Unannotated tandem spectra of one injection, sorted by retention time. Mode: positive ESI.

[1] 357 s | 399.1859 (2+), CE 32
56.0501 24
70.0659 28
74.0598 95
84.0448 81
84.0808 45
86.0965 38
88.0393 32
102.0546 34
110.0717 82
121.0385 17
129.1020 37
133.0602 32
140.0705 26
155.0441 25
156.0777 27
185.0907 24
196.1741 19
201.1255 50
203.1039 100
226.0834 21
231.0988 52
349.2269 25
355.6956 20
567.2780 77

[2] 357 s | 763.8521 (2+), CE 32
110.0714 2
129.1022 2
138.0545 3
267.0737 2
378.0988 3
393.1843 5
394.1833 1
710.3337 1
718.8381 3
719.3418 2
724.8355 5
725.3271 4
730.8435 2
731.3391 2
733.8436 8
734.3288 4
739.8449 9
740.3318 6
745.3566 1
745.8379 2
746.3367 3
748.8491 19
749.3301 8
754.3455 1
754.8492 15
755.3405 8
755.8508 2
763.8538 100

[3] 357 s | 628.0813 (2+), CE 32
101.0713 32
102.0553 25
110.0716 64
129.1023 37
130.0504 21
140.0710 21
147.0765 24
185.1650 100
203.1024 17
213.1594 37
231.0981 26
241.0817 16
570.5485 15
570.7725 14
723.6965 35
724.0312 35
724.3671 18
754.7060 14
760.3798 41
760.7113 79
761.0448 59
761.3722 23
766.3815 46
766.7189 46
767.0496 21
799.4033 14
804.0728 15
804.4088 21

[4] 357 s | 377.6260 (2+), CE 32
70.0655 51
84.0449 71
84.0812 43
86.0963 100
101.0713 32
112.0874 20
120.0817 32
129.1014 43
297.0281 32
312.0799 30
341.1079 20
644.1827 21
688.0202 20

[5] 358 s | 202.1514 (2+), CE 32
55.0545 39
60.0335 11
71.0497 13
72.0810 100
84.9594 17
95.0734 15
129.0901 12
137.1019 46
140.5876 27
144.1095 85
144.6110 12
149.1019 20
151.0088 11
158.1080 65
158.6109 23
160.0138 21
160.0770 11
167.1120 13
172.1205 22
174.0529 29
189.0013 37
193.1465 34
216.1374 15
226.1219 21
260.1648 17
314.2111 53
331.2385 51
332.2296 19

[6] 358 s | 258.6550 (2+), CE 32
52.8536 8
56.0498 15
58.0652 14
60.0811 9
66.3235 9
73.7664 9
84.0444 100
84.0807 34
85.0285 42
86.0962 56
104.1071 26
127.0509 24
129.1024 74
145.9291 8
164.8994 19
181.2535 9
183.9130 12
190.2404 9
199.0970 9
218.8692 31
220.8876 10
240.1336 36
243.9345 17
258.6537 20
260.1984 15
359.1897 11
371.2258 14
389.2424 19

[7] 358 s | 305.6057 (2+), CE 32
61.6802 23
64.6304 26
65.2471 23
70.0656 24
78.2156 27
84.0445 100
84.0809 75
84.7559 26
86.0960 37
105.0929 27
129.1014 29
160.0945 36
202.8735 42
218.8690 89
219.8687 45
220.8865 60
297.0988 28
302.8109 31

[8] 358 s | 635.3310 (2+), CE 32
101.0708 90
110.0716 100
129.1024 53
132.0775 49
138.0548 22
157.0983 29
200.1050 38
201.1241 28
226.0825 32
241.0811 28
243.1086 76
258.1084 72
259.0927 43
276.1181 29
342.1742 22
481.2493 21
497.7717 37
498.2780 65
561.8031 22
583.3587 26
590.2700 23
611.3561 57
626.2881 24
659.2932 33
923.4945 44
966.5239 35
994.5483 37
995.5313 22

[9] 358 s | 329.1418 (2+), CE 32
84.0447 52
84.0805 31
86.0963 100
98.9838 40
110.0714 44
129.1015 16
132.1037 14
201.1244 38
264.9347 14
266.1577 17
297.6028 20
306.6109 40
312.0639 27
313.0701 16
320.1350 23
329.1398 19

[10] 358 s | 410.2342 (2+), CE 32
76.7002 3
84.0444 7
84.0809 52
86.0967 6
110.0717 22
129.1022 26
130.0871 11
136.0752 4
147.1137 7
167.0941 3
172.1164 3
195.0869 7
240.1365 5
241.1206 3
294.1701 6
315.1973 4
332.1993 3
401.2313 6
401.7292 6
410.2383 100
442.2707 6
460.2821 16
527.2831 4

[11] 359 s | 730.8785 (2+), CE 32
110.0717 3
120.0809 11
129.1025 15
138.0543 3
167.0812 1
182.7056 1
185.0936 1
204.0871 2
240.1353 2
253.1213 2
566.2488 1
569.3027 2
590.8371 2
595.8143 1
604.8218 5
605.3218 2
611.3284 1
664.3602 3
664.8602 1
678.3596 5
678.8636 2
721.8942 4
722.3644 2
730.8815 100
782.4098 2
867.5164 2
892.4554 3
1208.6091 2

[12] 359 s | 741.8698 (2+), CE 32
110.0710 14
110.7961 3
120.0813 4
129.1033 10
138.0553 5
142.6423 3
187.1429 3
201.1272 3
616.3190 4
634.8096 6
635.3124 3
679.0268 3
724.3654 4
732.3569 5
732.8721 4
733.3632 5
736.0146 4
741.8782 100

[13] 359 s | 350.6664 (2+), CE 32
53.1943 18
63.4160 16
64.4636 17
70.0648 44
72.0807 83
84.0443 40
84.0807 44
86.0961 59
110.0715 100
201.1231 55
218.8679 28
336.9327 21
536.7549 24

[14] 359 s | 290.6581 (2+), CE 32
70.0650 35
71.0299 20
84.0442 32
85.0284 94
110.0708 39
116.0707 30
120.0808 39
132.0660 43
159.0664 24
208.8829 25
218.8699 100
220.8816 31
544.6851 19

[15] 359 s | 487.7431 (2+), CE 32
70.0655 10
72.0808 41
84.0448 7
84.0807 8
106.0495 19
110.0717 6
112.0876 6
120.0808 51
127.0867 11
129.1018 18
142.0857 11
169.0984 6
187.1077 100
188.1156 10
201.1235 15
202.1321 8
215.1026 36
229.1173 12
239.1514 7
380.6949 11
444.2853 41
532.2737 28
604.8245 19
605.3220 9
661.3140 30
678.3582 7
760.3798 35
761.3852 8

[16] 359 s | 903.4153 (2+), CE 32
129.1021 3
156.1025 2
201.1234 15
229.1185 2
253.0929 7
292.1297 2
293.1078 2
368.1200 2
482.1617 2
567.2539 2
595.2491 2
674.8228 7
675.3243 4
710.2764 4
789.3602 2
812.8779 3
813.3752 2
845.9020 2
846.4016 2
894.4083 4
894.8994 7
895.3953 4
903.4099 100
910.4757 2
1096.5602 5
1097.5588 2
1211.5879 3
1212.5587 2

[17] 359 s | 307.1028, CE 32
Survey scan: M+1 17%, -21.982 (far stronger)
78.9952 1
116.9922 1
149.0685 3
158.0187 6
160.0347 5
216.0481 34
307.1026 100

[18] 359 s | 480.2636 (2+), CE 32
72.0809 41
84.0447 18
84.0809 56
86.0964 11
88.0395 16
102.0556 12
110.0713 45
127.0876 11
129.1022 62
141.1030 11
148.0609 12
169.0975 17
186.1240 70
195.0878 12
214.1181 22
304.1530 19
397.7334 28
398.2347 12
406.7338 12
444.2853 18
462.2584 18
471.2585 67
471.7603 34
480.2619 100
532.2767 25
647.2951 12
648.3391 11
746.3704 30

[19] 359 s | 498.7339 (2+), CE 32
84.0445 52
84.0807 17
86.0965 34
91.0546 7
110.0714 79
119.0493 7
129.0664 36
129.1018 32
136.0757 100
156.0769 38
195.0770 9
201.1234 23
212.1029 13
240.0972 25
247.1074 7
279.0969 9
358.1392 6
454.9244 14
455.2724 7
492.6187 17
492.9527 12
498.7339 35
530.9631 30
531.2902 15
532.8023 7
585.3195 25
585.6472 18
681.8824 11

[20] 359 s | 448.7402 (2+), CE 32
72.0809 65
74.0602 13
84.0445 26
84.0809 27
86.0965 23
88.0393 13
101.0710 6
102.0549 5
110.0714 100
129.1020 18
136.0753 14
141.1032 5
159.0918 6
182.0813 5
183.1147 5
195.0885 7
201.1235 18
213.0970 14
269.1245 5
286.1497 6
411.2249 8
448.7397 33
520.9022 5
531.2744 5
531.5283 5
585.3113 5
656.3768 6
684.3781 10

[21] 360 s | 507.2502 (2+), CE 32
72.0809 51
84.0446 55
84.0807 28
86.0968 48
88.0394 22
102.0548 13
110.0715 100
120.0803 44
127.0868 17
129.1030 34
130.0497 13
136.0760 26
141.1009 11
166.0973 20
169.0973 12
186.1241 67
201.1256 21
214.1182 25
290.1445 26
311.1555 12
347.6601 33
368.6708 30
462.5815 17
483.2637 13
498.2089 16
633.3128 16
701.3262 16
800.3694 33

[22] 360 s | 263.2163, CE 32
70.0652 11
116.0706 100
120.0808 91

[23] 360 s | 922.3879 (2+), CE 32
129.1021 5
138.0546 7
201.1237 4
204.0851 3
387.0705 3
545.7354 3
662.7802 3
663.2731 4
671.7839 6
672.2874 3
693.7899 8
694.2899 3
839.7632 3
870.0888 4
870.4058 4
891.3622 6
891.8580 5
892.3379 3
900.3835 12
900.8596 11
901.3733 4
904.8525 4
905.3721 3
913.4248 13
913.8745 14
914.3676 7
922.3843 100
1096.5626 3

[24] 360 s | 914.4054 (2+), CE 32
129.1025 1
138.0554 2
201.1246 5
253.0935 2
293.1590 2
365.1452 3
408.1812 4
480.1702 10
481.1773 1
617.2214 2
675.3057 1
685.8166 4
686.3080 2
732.2607 5
832.8649 4
833.3718 3
856.8899 4
857.3786 2
893.3892 1
905.3938 4
905.8891 7
906.3827 5
906.8245 1
914.3957 100
1096.5438 4
1097.5166 2
1348.6774 3
1349.5986 2

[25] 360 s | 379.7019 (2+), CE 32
84.0813 77
94.4285 73
98.0405 75
110.0717 93
215.9954 100
302.7800 94

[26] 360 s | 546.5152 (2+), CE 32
83.0617 8
84.0444 40
84.0808 37
86.0965 66
86.1076 9
88.0392 7
101.0710 12
102.0552 9
110.0715 100
111.0733 8
120.0812 10
129.1026 54
133.0614 12
136.0754 8
156.0780 29
185.1654 14
188.0693 9
223.1546 10
251.1503 12
285.1225 33
319.5030 7
579.9078 7
585.2755 9
585.5814 8
585.9366 16
586.2550 13
609.3159 8
840.4391 8

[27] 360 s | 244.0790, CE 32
103.0131 7
181.9174 17
185.9089 12
203.8745 6
226.0692 15
229.9338 15
230.0026 10
244.0768 100

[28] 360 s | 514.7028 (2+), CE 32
72.0808 80
83.0599 9
84.0442 54
84.0811 30
86.0963 70
88.0392 8
101.0709 24
102.0546 20
110.0713 100
129.1025 28
130.0491 15
136.0763 23
147.0764 12
185.1665 19
187.1096 14
187.1445 56
201.1248 11
209.0950 8
225.0982 8
241.0820 8
461.4920 15
461.7328 17
496.3092 22
518.5881 8
585.0060 9
614.9783 48
615.3163 27
615.6509 8

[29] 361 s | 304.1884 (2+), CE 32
84.0446 57
84.0808 7
85.0286 11
85.0473 4
101.0712 6
102.0546 4
129.0656 6
130.0490 100
147.0765 13
199.1471 8
218.8675 9
232.1508 9
254.6636 5
258.1827 5
272.6718 9
275.1296 7
278.1612 6
281.1828 5
286.6689 8
332.2208 8
350.2344 8
415.2939 32
416.2924 13
433.3073 24
434.3073 5
460.3201 4
478.3314 12

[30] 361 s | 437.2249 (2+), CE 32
70.0652 12
84.0445 14
84.0813 7
86.0967 7
102.0550 7
110.0723 9
112.0876 5
128.0711 6
166.1145 7
175.1194 4
185.0917 22
213.0865 4
222.6564 10
230.6361 10
287.1800 12
336.6749 46
337.1750 12
351.6996 7
358.6917 6
384.7053 4
393.2166 100
393.3341 4
393.7176 27
415.2299 65
415.7339 18
437.2219 19
443.2437 4
556.3192 7

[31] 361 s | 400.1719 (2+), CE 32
69.0701 8
70.0652 10
84.0444 5
84.0810 5
86.0965 100
88.0387 4
100.9609 3
110.0713 42
130.0667 4
156.0778 5
159.0917 8
176.7901 3
188.0729 5
225.1003 5
253.0936 15
257.1394 5
285.1339 8
349.1286 6
350.1115 5
368.1223 7
386.0287 7
391.6661 4
457.1862 5
482.1625 6
686.2451 10

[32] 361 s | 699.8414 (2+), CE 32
110.0714 18
129.1026 4
169.0977 3
175.1189 2
187.1077 3
201.1232 6
215.1021 5
253.0930 5
421.7216 5
462.2452 5
536.2523 3
557.2643 2
577.2776 2
590.3419 7
592.7982 12
593.2884 5
626.7974 2
635.7941 6
650.3040 3
690.8374 9
691.3341 6
699.8431 100
705.3645 4
714.3323 2
842.4199 7
943.4133 2
957.4560 3
1071.5012 3

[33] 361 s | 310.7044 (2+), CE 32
84.9598 82
102.9705 5
110.0716 2
257.1946 3
279.0401 24
279.1903 3
283.0643 2
296.9273 3
297.0505 100
310.7040 7
315.0608 11

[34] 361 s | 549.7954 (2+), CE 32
84.0443 58
84.0807 85
86.0965 63
101.0710 27
102.0554 12
110.0714 95
129.0672 15
129.1024 44
133.0608 14
136.0755 40
147.0771 10
185.1663 12
195.0865 14
240.0982 10
355.1264 9
369.2635 9
460.2859 9
461.2868 12
482.3414 8
500.2194 11
540.7725 38
541.2823 24
545.2900 8
549.7895 100
613.3044 9
658.3374 10
695.3610 9
702.3517 11

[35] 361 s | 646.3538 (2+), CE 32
101.0711 14
110.0714 100
129.1025 26
130.0501 6
133.0612 11
141.1015 6
156.0771 50
201.1237 77
229.1191 10
251.1516 7
266.1615 6
269.1608 6
431.2676 7
444.2848 8
470.2406 29
470.7434 12
589.5706 8
589.8259 7
618.0905 7
637.3509 48
637.8512 35
639.9753 8
642.5910 8
642.8256 6
785.7558 36
786.0909 34
786.4248 17
813.4255 6

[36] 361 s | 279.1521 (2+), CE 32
60.0449 5
84.9598 100
102.9706 7
106.0496 3
120.9823 2
149.0232 13
190.8728 2
208.8812 3
214.1052 2
261.1424 2
264.8731 3
270.1474 12
270.6494 3
279.1533 5
297.0510 32
297.1205 3
302.7585 2
315.0614 5

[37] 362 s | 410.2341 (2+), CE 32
84.0444 6
84.0808 42
86.0962 5
110.0711 18
129.1026 25
130.0861 7
147.1129 7
167.0899 3
182.0814 2
195.0877 6
201.1254 2
315.1972 3
333.2041 3
383.7021 2
388.6866 4
392.7174 3
401.2265 6
401.7254 7
410.2369 100
424.2601 2
442.2695 7
460.2799 12
469.2476 4
527.2869 4
545.2964 4
655.3422 4
656.3422 3
673.3692 2

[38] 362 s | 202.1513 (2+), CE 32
55.0547 51
72.0808 100
81.7917 15
84.9600 26
119.5645 14
129.0914 23
129.6417 17
135.1042 15
137.1009 68
140.5881 36
144.1095 74
149.1025 34
158.1066 70
158.6104 21
160.0154 37
172.1230 34
173.0497 17
173.9839 16
174.0518 62
185.0065 21
188.0226 16
189.0018 47
193.1459 39
226.1217 27
260.1659 17
314.2122 49
326.9698 15
331.2386 59

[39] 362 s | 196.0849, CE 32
72.9371 5
89.9406 4
105.9349 20
110.0715 4
111.0743 4
117.9348 9
131.9510 12
138.0662 40
139.0693 100
149.9611 21
163.9765 3

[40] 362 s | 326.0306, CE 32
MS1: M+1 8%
123.0523 4
124.0506 6
137.0579 3
152.0306 2
154.0610 4
155.0690 2
180.0639 5
193.0724 19
194.0388 3
194.0799 100
195.0508 4
198.0522 2
250.0228 5
253.0018 6
266.9771 9
267.0223 7
268.9979 5
270.0047 5
271.0134 4
282.0054 6
285.0268 6
288.0156 3
294.0085 5
295.0136 3
300.0150 5
309.0832 6
312.0240 2
326.0278 4

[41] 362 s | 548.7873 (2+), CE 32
84.0444 10
84.0809 36
86.0967 6
87.0552 4
101.0715 6
110.0714 18
129.1022 11
133.0607 10
136.0757 15
195.0883 5
315.1938 5
328.6847 3
442.2671 4
460.2803 12
474.2458 6
482.7572 4
483.2640 4
491.7631 4
527.2969 5
531.2635 4
531.7620 4
539.7902 5
540.2769 19
540.7740 9
545.2977 6
548.7878 100
673.3925 3
836.4524 3

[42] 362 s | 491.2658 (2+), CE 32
69.0701 6
70.0650 5
84.0445 10
84.0806 16
86.0964 100
87.0556 4
88.0389 6
101.0717 7
105.0652 6
110.0716 23
129.1024 44
136.0757 71
181.0604 6
201.1248 17
216.0975 13
240.1348 9
249.1595 50
250.1642 4
260.1981 11
277.1568 12
344.1861 5
447.3096 5
477.2710 5
482.2641 7
571.9941 5
705.3797 32
706.3779 8
868.4295 10

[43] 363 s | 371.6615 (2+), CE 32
55.0541 14
61.0507 12
70.0652 26
72.0808 37
83.7117 14
84.0444 20
84.0811 17
84.2294 13
110.0712 100
120.0806 17
129.0659 15
130.0499 20
131.0818 17
175.0718 44
201.1243 22
213.0969 85
231.1153 22
235.1173 13
292.1422 20
302.7849 21
310.1541 25
457.2254 21

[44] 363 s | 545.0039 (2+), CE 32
84.0450 44
84.0807 57
86.0964 81
98.0962 18
101.0709 31
104.0525 24
106.0501 20
110.0713 100
120.0808 17
129.1024 72
136.0762 20
157.0992 15
183.1153 18
187.1457 20
199.1440 30
209.1293 52
216.1000 11
227.1391 13
322.2123 11
507.2336 10
526.7632 11
528.9851 11
533.2409 43
533.4891 70
533.7485 25
534.4993 12
584.9217 19
585.2625 43

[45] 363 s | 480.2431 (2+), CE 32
70.0654 17
72.0810 52
84.0446 18
84.0808 66
88.0394 19
110.0715 42
127.0869 13
129.1023 42
141.1029 15
169.0977 22
186.1234 95
187.1093 16
201.1263 11
203.1026 15
214.1176 29
239.1483 16
416.2662 29
441.9000 11
442.2548 10
462.2622 100
473.5757 8
473.9068 14
474.2411 14
532.2746 31
604.3350 8
647.3055 20
746.3691 35
747.3683 8

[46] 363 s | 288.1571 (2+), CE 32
53.7962 25
84.0818 32
99.0444 100
217.3599 32
302.7505 35
302.8169 54

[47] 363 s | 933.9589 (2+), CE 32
129.1022 11
145.0602 3
166.0610 2
169.9982 2
207.1247 3
212.1923 2
213.0988 13
223.0826 5
235.1195 6
252.2831 2
292.1415 5
310.1523 10
311.1438 2
523.4047 2
569.3042 4
591.2070 3
754.3773 3
759.1102 2
816.3722 3
839.4515 2
867.4802 5
919.7411 2
925.4186 3
933.9515 100
1000.4529 7
1113.5149 2
1426.6427 2
1557.7639 2

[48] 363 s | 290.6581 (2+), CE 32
56.0496 11
56.7472 7
59.3137 7
62.3795 9
70.0656 35
75.6853 8
84.0442 56
84.9377 9
85.0283 8
110.0716 100
116.0710 55
116.8047 9
120.0808 30
156.0769 14
203.8822 9
206.8645 9
215.8076 8
218.8678 35
219.1282 8
220.8841 12
239.9917 7
252.1574 8
253.1288 12
302.8242 10
338.1822 10
354.4614 8
453.2556 8

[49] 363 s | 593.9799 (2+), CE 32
84.0444 82
84.0808 15
85.0282 8
85.0478 10
86.0964 100
87.1002 12
101.0711 31
110.0715 55
126.0548 24
129.1024 21
132.1020 24
138.0547 21
144.0649 17
186.0758 23
187.0817 7
201.1235 33
202.1259 10
204.0868 13
229.1215 7
307.1045 9
308.1060 8
735.7244 6
761.0545 7
766.4058 7
766.7418 9
803.4137 7
803.7622 11
848.4158 7

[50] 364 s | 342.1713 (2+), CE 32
86.0964 42
88.0393 8
110.0713 34
138.0911 3
141.1021 9
156.0769 82
156.1020 8
157.0788 4
158.0925 3
159.0760 2
183.1131 10
184.0939 3
186.0866 3
201.1233 100
202.1262 9
229.1178 6
251.1497 2
269.1600 10
340.1980 4
437.2155 4
438.2017 2
454.2397 7
455.2264 21
456.2285 4

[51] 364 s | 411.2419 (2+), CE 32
84.0447 9
84.0809 47
102.0548 4
110.0713 17
129.1023 24
130.0864 7
136.0759 4
147.1131 8
167.0926 5
178.0602 3
195.0843 8
240.1324 3
276.1539 3
384.7154 3
392.7176 7
393.2164 3
401.7229 17
402.2229 10
402.7291 7
411.2425 100
444.2871 8
462.2943 18
463.2963 3
470.2368 5
472.2700 3
529.3024 3
547.3114 3
693.3769 3

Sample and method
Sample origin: Homo sapiens
Mass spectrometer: Thermo Q Exactive HF-X Orbitrap
Study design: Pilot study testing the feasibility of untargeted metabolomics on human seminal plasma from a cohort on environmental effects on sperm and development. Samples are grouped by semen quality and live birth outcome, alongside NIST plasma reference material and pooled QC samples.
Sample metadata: clinical group: normal semen quality; material: seminal plasma; birth outcome: Not-live birth; seminal quality: NSQ
Title: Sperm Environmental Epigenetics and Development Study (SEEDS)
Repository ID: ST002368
